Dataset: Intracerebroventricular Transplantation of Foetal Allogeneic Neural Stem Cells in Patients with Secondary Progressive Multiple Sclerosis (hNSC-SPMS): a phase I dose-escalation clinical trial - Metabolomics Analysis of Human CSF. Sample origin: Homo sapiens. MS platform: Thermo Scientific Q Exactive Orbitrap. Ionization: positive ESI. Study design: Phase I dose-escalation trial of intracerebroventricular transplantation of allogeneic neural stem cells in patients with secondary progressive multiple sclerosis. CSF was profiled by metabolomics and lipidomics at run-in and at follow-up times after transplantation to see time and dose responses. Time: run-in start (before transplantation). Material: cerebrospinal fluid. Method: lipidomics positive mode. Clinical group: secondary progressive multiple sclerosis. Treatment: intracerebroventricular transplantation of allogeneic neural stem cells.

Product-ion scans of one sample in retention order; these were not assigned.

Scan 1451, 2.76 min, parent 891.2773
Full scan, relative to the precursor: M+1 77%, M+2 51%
(650.0652 m/z, 1.00) | (771.3158 m/z, 0.98) | (162.9657 m/z, 0.83)
(106.9529 m/z, 0.76) | (67.9560 m/z, 0.76)

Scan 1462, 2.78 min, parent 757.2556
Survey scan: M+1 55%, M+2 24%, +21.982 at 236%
(59.0612 m/z, 1.00) | (332.2184 m/z, 0.50) | (174.9177 m/z, 0.41)
(94.9683 m/z, 0.39)

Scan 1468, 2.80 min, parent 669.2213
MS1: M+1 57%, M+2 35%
(59.0612 m/z, 1.00) | (216.0416 m/z, 0.21) | (130.5327 m/z, 0.21)
(194.0493 m/z, 0.20) | (336.5547 m/z, 0.19) | (66.4174 m/z, 0.18)

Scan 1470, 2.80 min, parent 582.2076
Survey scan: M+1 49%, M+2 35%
(237.0785 m/z, 1.00) | (88.0770 m/z, 0.90) | (522.0675 m/z, 0.89)
(266.9182 m/z, 0.80) | (340.1558 m/z, 0.80)

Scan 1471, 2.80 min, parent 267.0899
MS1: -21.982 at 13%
(76.9986 m/z, 1.00) | (225.0427 m/z, 0.98) | (124.5574 m/z, 0.98)
(229.0306 m/z, 0.94) | (79.3526 m/z, 0.93) | (87.3588 m/z, 0.89)
(52.5485 m/z, 0.82)

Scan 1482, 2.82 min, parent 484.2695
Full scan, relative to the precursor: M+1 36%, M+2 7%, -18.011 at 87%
(209.1175 m/z, 1.00) | (135.0797 m/z, 0.23) | (120.8526 m/z, 0.17)
(226.0997 m/z, 0.17) | (223.9577 m/z, 0.16) | (73.0221 m/z, 0.15)
(157.8571 m/z, 0.14)

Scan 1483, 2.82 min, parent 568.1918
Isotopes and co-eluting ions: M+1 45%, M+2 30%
(260.7775 m/z, 1.00) | (237.0793 m/z, 0.97) | (118.1557 m/z, 0.97)
(373.3158 m/z, 0.96) | (351.6852 m/z, 0.95) | (299.0616 m/z, 0.87)
(85.9127 m/z, 0.83) | (85.9073 m/z, 0.78)

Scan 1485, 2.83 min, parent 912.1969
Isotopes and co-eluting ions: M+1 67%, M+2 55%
(299.8161 m/z, 1.00) | (699.5651 m/z, 0.90) | (233.0300 m/z, 0.83)
(184.2008 m/z, 0.82)

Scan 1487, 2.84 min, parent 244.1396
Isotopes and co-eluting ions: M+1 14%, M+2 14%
(119.0191 m/z, 1.00) | (161.0658 m/z, 0.93) | (179.0763 m/z, 0.84)
(137.0296 m/z, 0.60) | (142.0350 m/z, 0.59) | (160.0455 m/z, 0.29)
(101.0090 m/z, 0.07) | (161.0411 m/z, 0.06) | (184.0816 m/z, 0.05)
(179.0529 m/z, 0.03)

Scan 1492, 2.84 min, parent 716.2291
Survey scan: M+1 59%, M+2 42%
(237.0799 m/z, 1.00) | (91.0581 m/z, 0.89) | (115.9129 m/z, 0.75)
(682.1022 m/z, 0.73) | (553.5584 m/z, 0.73) | (520.3166 m/z, 0.70)
(325.8786 m/z, 0.69) | (71.9339 m/z, 0.62) | (57.0049 m/z, 0.59)

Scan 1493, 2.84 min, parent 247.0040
(124.0870 m/z, 1.00) | (104.9929 m/z, 0.82) | (121.9933 m/z, 0.36)
(90.0701 m/z, 0.25) | (56.0056 m/z, 0.21)

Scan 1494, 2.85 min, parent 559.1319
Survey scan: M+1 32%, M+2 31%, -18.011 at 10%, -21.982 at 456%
(319.3107 m/z, 1.00) | (551.8576 m/z, 0.95) | (523.4941 m/z, 0.94)
(84.0699 m/z, 0.92) | (88.1082 m/z, 0.88)
